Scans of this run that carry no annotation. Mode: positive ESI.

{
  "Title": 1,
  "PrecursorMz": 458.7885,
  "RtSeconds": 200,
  "msms": {"80.054": 90, "89.058": 900, "124.080": 92, "131.070": 93, "133.085": 1000, "144.074": 80, "155.099": 151, "166.088": 108, "177.111": 622, "188.100": 130, "199.123": 196, "210.115": 87, "221.139": 424, "243.150": 152, "265.164": 130, "397.244": 77, "450.271": 66, "457.198": 83}
}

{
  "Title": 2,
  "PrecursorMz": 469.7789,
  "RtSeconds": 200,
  "msms": {"89.059": 877, "133.085": 1000, "134.090": 120, "155.098": 174, "166.089": 334, "177.111": 631, "188.102": 317, "210.114": 174, "221.139": 155, "232.127": 180, "243.149": 120, "254.142": 330, "265.163": 168, "276.169": 182, "450.275": 390, "458.789": 317, "459.793": 191, "461.270": 366}
}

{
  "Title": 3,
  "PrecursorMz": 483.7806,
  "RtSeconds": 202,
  "msms": {"87.041": 167, "89.059": 806, "133.085": 1000, "134.086": 89, "144.075": 196, "155.097": 95, "166.091": 86, "175.097": 97, "177.110": 444, "178.115": 84, "188.102": 268, "199.124": 143, "210.115": 178, "221.137": 286, "232.132": 103, "265.163": 96, "472.785": 129, "483.782": 92}
}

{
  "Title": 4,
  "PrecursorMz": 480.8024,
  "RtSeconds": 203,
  "msms": {"87.042": 143, "89.058": 864, "124.078": 89, "131.068": 114, "133.085": 1000, "144.076": 168, "155.098": 154, "166.089": 221, "177.111": 778, "188.099": 152, "199.126": 316, "210.121": 118, "221.136": 567, "243.151": 170, "265.167": 111, "472.287": 154, "479.245": 337, "480.804": 108}
}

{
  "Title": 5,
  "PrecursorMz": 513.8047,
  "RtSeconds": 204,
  "msms": {"89.058": 1000, "133.085": 776, "144.076": 160, "166.089": 246, "177.112": 452, "178.114": 136, "210.120": 304, "221.139": 119, "232.127": 217, "243.149": 137, "254.138": 105, "494.302": 174, "494.799": 122, "502.808": 289, "503.316": 148, "505.295": 419, "505.797": 419, "513.804": 300}
}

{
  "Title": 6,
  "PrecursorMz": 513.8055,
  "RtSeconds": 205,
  "msms": {"89.059": 1000, "133.084": 905, "134.090": 142, "144.075": 196, "166.087": 158, "177.111": 701, "188.102": 533, "210.113": 283, "232.128": 232, "254.143": 237, "494.297": 322, "502.819": 267, "503.309": 186, "505.295": 299, "505.789": 319, "511.335": 137, "511.834": 127, "513.799": 323}
}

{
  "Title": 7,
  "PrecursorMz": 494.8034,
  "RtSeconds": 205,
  "msms": {"80.054": 170, "87.042": 193, "89.058": 961, "102.066": 149, "113.061": 98, "133.085": 1000, "155.100": 371, "175.098": 127, "177.112": 615, "199.123": 169, "221.138": 182, "243.150": 134, "265.165": 127, "487.784": 81, "492.240": 87, "492.283": 86, "493.269": 110, "493.296": 133}
}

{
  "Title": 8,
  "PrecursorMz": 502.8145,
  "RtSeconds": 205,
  "msms": {"89.059": 900, "102.067": 68, "133.084": 1000, "144.079": 150, "155.101": 132, "175.097": 79, "177.109": 454, "188.102": 150, "199.124": 237, "221.138": 329, "243.150": 264, "265.163": 129, "327.199": 75, "345.142": 111, "377.134": 72, "494.302": 150, "501.259": 205, "502.820": 176}
}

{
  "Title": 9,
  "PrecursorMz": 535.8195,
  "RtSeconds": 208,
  "msms": {"89.059": 891, "133.085": 1000, "166.090": 163, "177.108": 309, "188.106": 363, "199.125": 151, "210.113": 151, "221.136": 365, "232.133": 197, "243.154": 169, "254.140": 259, "265.165": 147, "516.316": 157, "524.828": 458, "525.330": 329, "527.306": 836, "527.813": 474, "535.822": 607}
}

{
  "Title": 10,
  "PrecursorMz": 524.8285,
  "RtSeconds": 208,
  "msms": {"89.058": 933, "131.083": 111, "133.085": 1000, "150.090": 120, "155.099": 302, "166.090": 117, "175.091": 122, "177.110": 212, "188.102": 145, "221.139": 134, "243.155": 173, "275.170": 147, "295.688": 152, "321.180": 348, "322.184": 159, "379.164": 120, "516.321": 203, "523.287": 171}
}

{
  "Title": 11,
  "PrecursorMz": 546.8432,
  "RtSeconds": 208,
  "msms": {"87.042": 141, "89.059": 784, "102.070": 120, "133.086": 1000, "166.089": 99, "177.109": 452, "188.106": 264, "199.123": 151, "219.119": 115, "221.138": 463, "243.150": 242, "265.166": 152, "343.161": 346, "353.220": 98, "445.180": 119, "530.295": 99, "545.286": 364, "546.845": 111}
}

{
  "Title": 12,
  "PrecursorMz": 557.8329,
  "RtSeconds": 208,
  "msms": {"89.059": 828, "133.085": 1000, "166.088": 180, "177.111": 253, "188.100": 231, "221.133": 249, "230.155": 155, "243.155": 169, "254.143": 276, "276.158": 243, "377.134": 188, "546.839": 461, "547.345": 480, "547.846": 169, "549.315": 782, "549.824": 312, "555.352": 220, "557.834": 674}
}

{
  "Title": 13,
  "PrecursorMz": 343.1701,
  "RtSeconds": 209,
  "msms": {"97.109": 89, "140.066": 112, "149.087": 124, "155.052": 89, "155.081": 124, "175.077": 66, "179.096": 103, "204.771": 92, "207.182": 92, "223.070": 133, "233.143": 76, "253.068": 76, "255.095": 85, "297.078": 80, "306.176": 103, "341.085": 78, "341.148": 103, "343.166": 1000}
}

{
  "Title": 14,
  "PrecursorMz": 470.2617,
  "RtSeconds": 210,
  "msms": {"126.092": 175, "154.968": 73, "166.085": 105, "229.013": 63, "270.139": 59, "285.180": 70, "291.068": 78, "303.112": 65, "313.152": 78, "343.167": 66, "344.179": 105, "345.179": 423, "346.177": 95, "351.180": 61, "391.164": 68, "468.258": 107, "468.305": 126, "470.264": 1000}
}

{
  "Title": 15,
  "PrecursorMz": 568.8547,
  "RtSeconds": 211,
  "msms": {"89.058": 836, "124.081": 121, "133.086": 1000, "166.089": 158, "175.095": 163, "177.111": 563, "188.102": 238, "199.126": 296, "221.137": 174, "232.128": 122, "243.149": 211, "254.143": 261, "265.158": 132, "276.148": 155, "309.188": 122, "547.358": 119, "560.334": 161, "567.300": 671}
}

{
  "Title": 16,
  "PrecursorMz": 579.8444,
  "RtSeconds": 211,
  "msms": {"89.058": 835, "133.083": 1000, "144.078": 283, "177.116": 404, "188.101": 132, "193.048": 246, "221.135": 322, "232.127": 127, "265.162": 154, "276.159": 151, "383.179": 189, "560.846": 257, "568.853": 164, "569.358": 579, "571.331": 421, "571.834": 460, "577.364": 265, "579.842": 776}
}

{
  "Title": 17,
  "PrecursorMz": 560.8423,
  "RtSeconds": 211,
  "msms": {"89.058": 730, "131.074": 128, "133.085": 1000, "134.089": 256, "146.092": 162, "155.098": 308, "177.111": 804, "199.124": 142, "221.136": 304, "243.150": 254, "265.164": 122, "309.187": 150, "549.325": 150, "554.328": 154, "556.297": 102, "557.294": 98, "557.803": 142, "559.298": 234}
}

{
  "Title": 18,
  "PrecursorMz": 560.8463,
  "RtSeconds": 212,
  "msms": {"89.059": 626, "91.955": 122, "124.075": 127, "133.084": 1000, "144.077": 122, "155.100": 157, "168.106": 204, "175.096": 227, "177.107": 581, "178.113": 142, "199.130": 267, "221.135": 110, "265.165": 207, "300.164": 115, "353.210": 150, "558.265": 207, "559.140": 115, "559.281": 150}
}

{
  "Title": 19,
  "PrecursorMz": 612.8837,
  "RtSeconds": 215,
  "msms": {"89.059": 620, "133.085": 906, "166.090": 256, "177.113": 389, "221.139": 403, "231.117": 152, "243.152": 256, "254.144": 196, "283.139": 157, "301.150": 253, "343.161": 380, "344.180": 279, "468.250": 375, "469.253": 210, "593.341": 689, "594.339": 306, "609.357": 191, "611.340": 1000}
}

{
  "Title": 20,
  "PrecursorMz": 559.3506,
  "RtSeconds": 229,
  "msms": {"89.058": 78, "125.093": 71, "133.084": 68, "171.100": 38, "177.115": 55, "178.116": 56, "197.118": 70, "199.126": 34, "215.127": 1000, "216.130": 155, "259.153": 108, "303.181": 111, "391.227": 44, "523.306": 130, "524.321": 50, "541.322": 200, "542.322": 68, "559.350": 192}
}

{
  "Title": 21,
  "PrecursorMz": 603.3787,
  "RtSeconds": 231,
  "msms": {"89.058": 96, "120.080": 47, "177.108": 43, "180.102": 134, "215.127": 1000, "216.130": 90, "259.152": 173, "303.140": 74, "303.184": 99, "347.205": 49, "391.237": 46, "435.260": 52, "555.230": 49, "567.343": 104, "568.348": 48, "585.348": 228, "586.348": 65, "603.380": 240}
}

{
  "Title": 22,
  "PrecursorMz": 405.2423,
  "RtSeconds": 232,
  "msms": {"119.086": 61, "126.090": 60, "145.098": 66, "180.073": 78, "180.101": 1000, "181.103": 106, "197.131": 82, "236.062": 39, "261.177": 47, "292.167": 39, "305.182": 146, "339.232": 50, "341.249": 91, "342.247": 86, "345.215": 59, "351.237": 66, "387.251": 144, "388.251": 44}
}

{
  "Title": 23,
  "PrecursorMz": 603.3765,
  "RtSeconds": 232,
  "msms": {"125.095": 120, "133.084": 184, "180.093": 100, "197.130": 94, "215.127": 1000, "259.155": 301, "291.122": 82, "301.154": 265, "303.174": 108, "376.214": 90, "434.135": 88, "435.255": 122, "547.251": 82, "567.332": 242, "585.358": 150, "586.352": 144, "601.263": 114, "603.375": 367}
}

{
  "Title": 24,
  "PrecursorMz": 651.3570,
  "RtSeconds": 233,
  "msms": {"133.088": 20, "155.100": 17, "185.128": 16, "199.121": 34, "216.130": 26, "220.791": 23, "313.149": 23, "431.748": 21, "433.784": 17, "463.250": 26, "514.808": 17, "573.213": 17, "640.880": 20, "647.408": 27, "648.398": 47, "649.318": 31, "649.391": 17, "651.358": 1000}
}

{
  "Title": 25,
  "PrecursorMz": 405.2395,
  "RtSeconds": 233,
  "msms": {"111.080": 44, "138.093": 64, "147.070": 60, "180.100": 1000, "181.101": 108, "185.135": 55, "197.130": 60, "199.144": 49, "211.147": 51, "229.155": 43, "279.129": 49, "305.184": 96, "323.243": 47, "341.250": 128, "353.247": 59, "369.237": 70, "371.265": 144, "387.253": 123}
}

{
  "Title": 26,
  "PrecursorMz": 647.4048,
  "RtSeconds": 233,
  "msms": {"89.059": 104, "133.085": 65, "177.111": 52, "188.090": 42, "197.115": 48, "215.126": 1000, "216.130": 120, "241.140": 51, "259.155": 136, "260.154": 42, "303.181": 172, "347.211": 45, "611.365": 128, "612.363": 68, "613.362": 44, "629.376": 126, "630.375": 51, "647.405": 248}
}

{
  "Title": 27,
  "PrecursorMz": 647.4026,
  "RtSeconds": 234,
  "msms": {"89.059": 52, "125.094": 48, "133.084": 102, "177.112": 51, "197.117": 85, "203.068": 51, "215.127": 1000, "216.132": 70, "221.143": 43, "259.149": 54, "301.160": 45, "303.180": 143, "611.361": 121, "611.411": 52, "629.371": 192, "630.290": 44, "630.366": 52, "647.402": 157}
}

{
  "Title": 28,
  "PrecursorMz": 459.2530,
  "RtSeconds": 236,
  "msms": {"100.065": 65, "118.078": 63, "122.100": 56, "133.081": 87, "157.098": 61, "164.157": 56, "186.129": 61, "193.162": 81, "207.178": 78, "251.172": 90, "252.175": 72, "263.167": 107, "360.151": 61, "394.252": 63, "439.305": 58, "440.238": 74, "457.276": 70, "459.254": 1000}
}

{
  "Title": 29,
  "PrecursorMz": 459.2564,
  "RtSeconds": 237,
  "msms": {"129.101": 91, "137.124": 79, "159.063": 86, "166.099": 77, "199.130": 104, "223.174": 106, "256.130": 77, "260.117": 111, "296.080": 86, "349.154": 86, "363.303": 95, "369.155": 91, "421.274": 81, "439.235": 84, "444.301": 181, "452.978": 91, "457.286": 91, "459.252": 1000}
}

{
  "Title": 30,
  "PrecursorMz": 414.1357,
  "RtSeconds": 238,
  "msms": {"107.050": 272, "142.030": 143, "146.025": 143, "187.139": 80, "188.037": 211, "205.105": 87, "213.168": 87, "233.158": 112, "266.087": 136, "280.069": 96, "294.076": 419, "295.087": 145, "301.104": 82, "312.114": 96, "411.208": 91, "412.230": 84, "412.268": 122, "414.138": 1000}
}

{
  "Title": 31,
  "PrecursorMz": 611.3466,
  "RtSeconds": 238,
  "msms": {"177.058": 49, "180.101": 1000, "181.101": 152, "237.099": 42, "242.129": 44, "286.905": 50, "303.167": 187, "304.169": 50, "305.144": 44, "305.185": 292, "319.169": 47, "333.028": 47, "463.764": 56, "566.253": 53, "609.252": 45, "609.316": 66, "609.353": 79, "611.344": 283}
}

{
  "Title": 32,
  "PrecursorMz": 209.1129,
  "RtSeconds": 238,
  "msms": {"109.098": 59, "125.988": 94, "131.074": 78, "137.055": 78, "151.109": 78, "156.090": 80, "163.115": 193, "179.081": 78, "180.142": 48, "187.048": 64, "193.194": 78, "197.082": 131, "199.107": 70, "205.057": 78, "209.114": 1000}
}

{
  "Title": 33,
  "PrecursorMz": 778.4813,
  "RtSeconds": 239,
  "msms": {"89.058": 71, "135.062": 69, "140.069": 53, "197.119": 62, "215.126": 1000, "216.130": 110, "259.157": 179, "345.197": 53, "347.215": 102, "408.262": 65, "417.063": 60, "420.145": 57, "425.699": 56, "555.299": 54, "566.346": 69, "761.448": 83, "776.241": 65, "778.484": 646}
}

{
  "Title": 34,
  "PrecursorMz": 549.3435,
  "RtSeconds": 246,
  "msms": {"89.058": 76, "135.079": 50, "199.133": 318, "200.138": 50, "211.120": 56, "254.199": 57, "299.174": 471, "300.181": 402, "301.182": 128, "302.203": 77, "355.167": 48, "424.254": 78, "425.270": 64, "426.265": 53, "427.278": 64, "547.311": 300, "547.365": 132, "549.345": 1000}
}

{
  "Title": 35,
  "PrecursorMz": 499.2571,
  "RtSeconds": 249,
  "msms": {"79.052": 160, "117.087": 107, "142.028": 118, "195.076": 151, "234.109": 112, "251.096": 269, "269.107": 822, "270.108": 207, "287.116": 399, "288.115": 260, "303.105": 133, "305.129": 515, "447.261": 145, "464.256": 133, "481.358": 118, "497.211": 237, "497.339": 118, "499.258": 1000}
}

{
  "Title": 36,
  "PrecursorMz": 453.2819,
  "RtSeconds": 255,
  "msms": {"81.064": 57, "213.168": 52, "215.174": 84, "256.149": 60, "282.919": 60, "318.666": 55, "333.174": 58, "333.205": 54, "351.256": 107, "380.198": 55, "393.257": 69, "398.326": 55, "419.252": 55, "433.328": 93, "450.308": 63, "451.225": 102, "451.271": 124, "453.282": 1000}
}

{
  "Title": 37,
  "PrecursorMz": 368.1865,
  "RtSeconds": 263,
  "msms": {"88.025": 92, "105.072": 213, "106.076": 101, "115.088": 95, "131.081": 106, "132.011": 135, "176.192": 101, "220.972": 106, "239.137": 115, "247.128": 172, "286.152": 141, "307.147": 138, "308.181": 155, "309.166": 201, "322.174": 210, "331.190": 109, "341.201": 118, "368.190": 1000}
}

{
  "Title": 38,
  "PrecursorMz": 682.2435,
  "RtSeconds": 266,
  "msms": {"242.138": 111, "310.098": 131, "367.217": 151, "414.192": 158, "425.110": 128, "437.271": 131, "467.151": 286, "525.131": 141, "526.135": 1000, "527.114": 158, "527.148": 138, "528.059": 151, "528.137": 242, "593.626": 175, "626.238": 121, "635.645": 121, "660.299": 115, "682.249": 828}
}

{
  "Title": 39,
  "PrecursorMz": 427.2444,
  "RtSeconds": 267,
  "msms": {"117.049": 66, "123.077": 66, "133.081": 110, "145.101": 72, "171.113": 74, "181.109": 74, "215.117": 66, "248.134": 64, "299.173": 62, "360.985": 74, "366.153": 70, "369.251": 68, "377.904": 78, "409.183": 62, "409.304": 66, "412.324": 144, "425.233": 74, "427.249": 1000}
}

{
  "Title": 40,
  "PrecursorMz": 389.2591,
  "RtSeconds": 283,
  "msms": {"97.064": 153, "109.063": 120, "123.079": 50, "135.079": 52, "149.096": 61, "159.116": 66, "201.163": 50, "227.143": 65, "305.228": 65, "323.237": 431, "324.238": 104, "333.220": 128, "351.231": 274, "369.242": 1000, "370.245": 320, "371.249": 58, "387.254": 855, "389.258": 51}
}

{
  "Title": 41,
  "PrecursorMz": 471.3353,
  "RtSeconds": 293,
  "msms": {"89.059": 39, "133.085": 42, "171.137": 1000, "172.141": 109, "453.306": 196, "454.307": 35, "469.205": 36, "471.334": 47}
}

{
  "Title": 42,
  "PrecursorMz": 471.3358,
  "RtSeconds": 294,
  "msms": {"133.084": 31, "171.137": 1000, "172.141": 112, "453.307": 191, "454.309": 59, "471.337": 49}
}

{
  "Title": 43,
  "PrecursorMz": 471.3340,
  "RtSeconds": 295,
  "msms": {"133.084": 49, "171.137": 1000, "172.140": 111, "453.305": 171, "471.333": 54}
}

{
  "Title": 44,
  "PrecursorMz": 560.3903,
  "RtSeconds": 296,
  "msms": {"89.059": 53, "133.085": 60, "171.137": 1000, "172.141": 84, "541.358": 189, "542.359": 59, "558.384": 411}
}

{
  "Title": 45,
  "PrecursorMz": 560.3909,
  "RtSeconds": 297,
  "msms": {"89.059": 56, "133.085": 59, "171.137": 1000, "172.140": 111, "541.359": 206, "542.362": 71, "558.385": 391, "560.386": 30}
}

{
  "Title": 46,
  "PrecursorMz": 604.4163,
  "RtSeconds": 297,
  "msms": {"89.059": 62, "133.085": 56, "171.137": 1000, "172.140": 151, "585.383": 155, "586.387": 43, "602.411": 489, "604.415": 33}
}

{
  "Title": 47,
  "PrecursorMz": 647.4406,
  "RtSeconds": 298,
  "msms": {"89.059": 51, "133.084": 68, "171.137": 1000, "172.141": 100, "177.110": 37, "629.411": 150, "630.419": 72, "647.441": 350}
}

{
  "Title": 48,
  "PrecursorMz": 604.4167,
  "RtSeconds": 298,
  "msms": {"89.059": 40, "133.086": 68, "171.137": 1000, "172.140": 96, "585.385": 157, "586.391": 53, "602.410": 530, "604.415": 34}
}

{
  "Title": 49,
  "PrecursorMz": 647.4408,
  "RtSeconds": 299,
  "msms": {"89.059": 73, "133.086": 68, "171.137": 1000, "172.141": 87, "629.415": 125, "630.413": 46, "647.439": 184}
}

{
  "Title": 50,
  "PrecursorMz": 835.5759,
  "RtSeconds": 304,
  "msms": {"145.101": 152, "172.144": 211, "309.260": 197, "325.250": 167, "355.263": 458, "356.267": 152, "371.253": 261, "373.275": 883, "374.276": 152, "389.263": 226, "391.285": 1000, "392.284": 299, "393.287": 232, "441.210": 191, "443.238": 185, "443.284": 302, "447.277": 167, "448.284": 158}
}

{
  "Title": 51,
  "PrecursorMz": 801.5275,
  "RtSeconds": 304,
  "msms": {"373.272": 33, "391.284": 70, "411.250": 1000, "412.254": 270, "413.265": 419, "414.270": 97, "799.511": 53, "801.528": 58}
}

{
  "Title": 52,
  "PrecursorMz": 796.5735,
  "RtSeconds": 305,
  "msms": {"325.252": 110, "326.255": 32, "353.248": 46, "371.258": 278, "372.261": 64, "373.271": 45, "389.268": 164, "390.272": 41, "391.284": 75, "406.295": 324, "407.297": 89, "408.308": 36, "411.250": 1000, "412.254": 200, "413.263": 101}
}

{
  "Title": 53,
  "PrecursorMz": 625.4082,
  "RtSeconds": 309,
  "msms": {"245.936": 38, "411.250": 1000, "412.253": 241, "413.256": 45, "540.002": 56, "558.016": 34, "622.028": 967, "623.032": 263}
}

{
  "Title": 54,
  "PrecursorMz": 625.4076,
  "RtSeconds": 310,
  "msms": {"237.147": 33, "269.938": 33, "331.952": 31, "411.250": 578, "412.253": 183, "477.992": 30, "540.005": 72, "622.029": 1000, "623.032": 288}
}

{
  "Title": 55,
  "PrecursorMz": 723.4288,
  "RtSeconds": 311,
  "msms": {"337.234": 126, "355.262": 34, "373.276": 42, "411.250": 1000, "412.253": 206, "413.264": 125, "437.200": 120, "438.198": 66}
}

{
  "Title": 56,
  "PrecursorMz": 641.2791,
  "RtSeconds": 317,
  "msms": {"133.089": 91, "157.095": 79, "199.147": 165, "269.204": 61, "279.175": 55, "357.150": 70, "459.236": 90, "461.225": 59, "519.254": 70, "520.260": 69, "521.229": 106, "579.274": 257, "581.266": 197, "582.270": 59, "638.151": 65, "639.176": 64, "639.297": 1000, "641.280": 703}
}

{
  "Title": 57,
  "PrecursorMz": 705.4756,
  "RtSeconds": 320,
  "msms": {"161.132": 49, "215.178": 45, "247.167": 33, "261.183": 36, "337.249": 39, "339.267": 34, "355.261": 113, "357.279": 1000, "358.282": 232, "359.286": 33, "373.278": 101, "375.291": 72}
}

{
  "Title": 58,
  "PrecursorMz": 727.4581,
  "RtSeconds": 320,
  "msms": {"323.263": 68, "335.223": 100, "336.221": 38, "357.273": 60, "410.327": 60, "411.249": 37, "413.266": 302, "414.265": 53, "415.283": 1000, "416.283": 259, "417.291": 65, "433.291": 89, "664.294": 44, "665.317": 31, "703.297": 32, "724.354": 38, "725.341": 72}
}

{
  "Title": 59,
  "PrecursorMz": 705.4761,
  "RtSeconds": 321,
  "msms": {"173.133": 40, "187.149": 39, "201.165": 74, "211.146": 45, "213.165": 55, "221.153": 45, "247.172": 38, "319.240": 47, "337.249": 170, "338.253": 42, "355.262": 485, "356.266": 159, "357.278": 1000, "358.280": 302, "373.274": 500, "374.277": 112, "375.283": 44, "703.426": 39}
}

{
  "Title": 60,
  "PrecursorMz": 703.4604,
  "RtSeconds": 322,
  "msms": {"131.084": 42, "159.117": 60, "161.132": 58, "195.136": 46, "201.165": 42, "229.155": 52, "247.166": 103, "319.238": 42, "337.253": 293, "338.255": 90, "339.269": 91, "355.262": 850, "356.269": 254, "357.278": 873, "358.277": 231, "373.275": 1000, "374.278": 320, "375.289": 67}
}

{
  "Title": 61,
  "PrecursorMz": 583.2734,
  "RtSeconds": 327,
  "msms": {"131.086": 46, "145.099": 58, "159.118": 49, "171.138": 62, "201.163": 84, "261.174": 35, "343.191": 40, "401.232": 81, "403.209": 55, "461.256": 50, "463.233": 77, "521.272": 77, "522.275": 49, "523.253": 130, "524.259": 54, "581.208": 48, "581.295": 570, "583.275": 1000}
}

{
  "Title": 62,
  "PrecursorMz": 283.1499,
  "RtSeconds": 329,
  "msms": {"105.066": 115, "125.092": 65, "133.062": 53, "133.832": 86, "156.094": 62, "201.932": 100, "215.173": 56, "221.077": 71, "224.210": 118, "239.233": 86, "240.267": 56, "258.056": 65, "258.126": 56, "258.895": 86, "262.122": 91, "267.149": 65, "271.130": 83, "283.150": 1000}
}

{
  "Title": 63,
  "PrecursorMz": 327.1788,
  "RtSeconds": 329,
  "msms": {"77.006": 92, "91.056": 341, "98.059": 86, "121.062": 77, "125.057": 83, "131.044": 89, "145.071": 86, "145.107": 110, "149.130": 122, "159.008": 77, "161.058": 83, "171.020": 107, "192.133": 83, "207.174": 80, "219.200": 104, "279.228": 101, "320.820": 113, "327.178": 1000}
}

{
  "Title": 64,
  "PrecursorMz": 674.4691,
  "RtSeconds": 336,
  "msms": {"89.059": 65, "133.084": 67, "199.169": 1000, "200.171": 132, "657.443": 95, "674.470": 621}
}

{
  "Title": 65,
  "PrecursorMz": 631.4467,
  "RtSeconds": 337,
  "msms": {"89.059": 46, "133.085": 68, "177.111": 41, "199.168": 1000, "200.172": 140, "613.417": 172, "614.421": 64, "631.448": 264}
}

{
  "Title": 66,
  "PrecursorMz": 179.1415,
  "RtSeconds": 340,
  "msms": {"81.069": 81, "83.048": 60, "92.055": 65, "93.068": 51, "95.088": 79, "117.068": 56, "121.100": 84, "133.104": 88, "135.114": 102, "137.099": 107, "161.105": 81, "161.129": 267, "162.129": 70, "175.029": 44, "179.140": 1000}
}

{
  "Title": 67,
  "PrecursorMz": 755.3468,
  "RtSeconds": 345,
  "msms": {"145.098": 74, "147.117": 86, "227.176": 73, "313.211": 155, "374.241": 87, "453.272": 75, "455.240": 158, "570.326": 92, "573.304": 182, "633.320": 128, "635.307": 239, "693.345": 229, "695.333": 167, "751.375": 86, "751.420": 75, "753.310": 117, "753.370": 822, "755.351": 1000}
}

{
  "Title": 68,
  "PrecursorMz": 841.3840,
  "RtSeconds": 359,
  "msms": {"133.083": 25, "145.099": 38, "279.208": 62, "280.213": 32, "373.274": 24, "399.245": 30, "400.256": 37, "502.296": 79, "503.292": 26, "539.302": 21, "601.300": 21, "721.343": 62, "722.356": 26, "781.371": 128, "782.368": 45, "837.416": 27, "839.405": 180, "841.388": 1000}
}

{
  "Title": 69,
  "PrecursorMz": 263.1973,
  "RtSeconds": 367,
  "msms": {"137.130": 56, "147.115": 41, "153.134": 95, "157.102": 49, "161.131": 62, "176.988": 74, "218.189": 49, "240.886": 51, "241.138": 87, "245.225": 59, "263.196": 1000}
}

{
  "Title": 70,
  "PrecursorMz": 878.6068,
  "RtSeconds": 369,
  "msms": {"89.060": 109, "133.085": 95, "177.110": 55, "227.200": 1000, "228.201": 81, "876.456": 48, "876.570": 102, "877.068": 64, "878.607": 789}
}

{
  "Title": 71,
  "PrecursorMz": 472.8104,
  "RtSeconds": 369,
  "msms": {"89.059": 103, "133.084": 113, "177.109": 56, "227.200": 1000, "228.203": 206, "464.297": 36}
}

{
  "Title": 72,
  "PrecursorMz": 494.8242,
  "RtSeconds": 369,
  "msms": {"89.059": 91, "95.085": 40, "133.084": 68, "155.006": 44, "173.022": 39, "177.110": 97, "227.200": 1000, "228.202": 144, "279.181": 32, "353.303": 65, "486.306": 46, "494.817": 31}
}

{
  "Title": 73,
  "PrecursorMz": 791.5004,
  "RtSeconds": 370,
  "msms": {"89.059": 341, "133.085": 404, "144.073": 51, "165.090": 54, "177.112": 119, "221.139": 61, "227.200": 1000, "228.201": 103, "247.204": 154, "291.230": 196, "495.247": 68, "774.533": 58, "780.010": 71, "782.492": 76, "788.525": 556, "789.021": 688, "789.523": 268, "791.500": 606}
}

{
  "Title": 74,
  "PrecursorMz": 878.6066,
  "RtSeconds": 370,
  "msms": {"89.059": 62, "133.085": 100, "227.199": 1000, "228.203": 145, "861.577": 33, "878.607": 536}
}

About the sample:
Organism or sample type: Homo sapiens
Mass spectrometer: maXis
Study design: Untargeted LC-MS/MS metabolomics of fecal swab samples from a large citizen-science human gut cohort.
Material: feces
Extract: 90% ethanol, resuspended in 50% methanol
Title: AmericanGut3K dataset
Keywords: Fecal
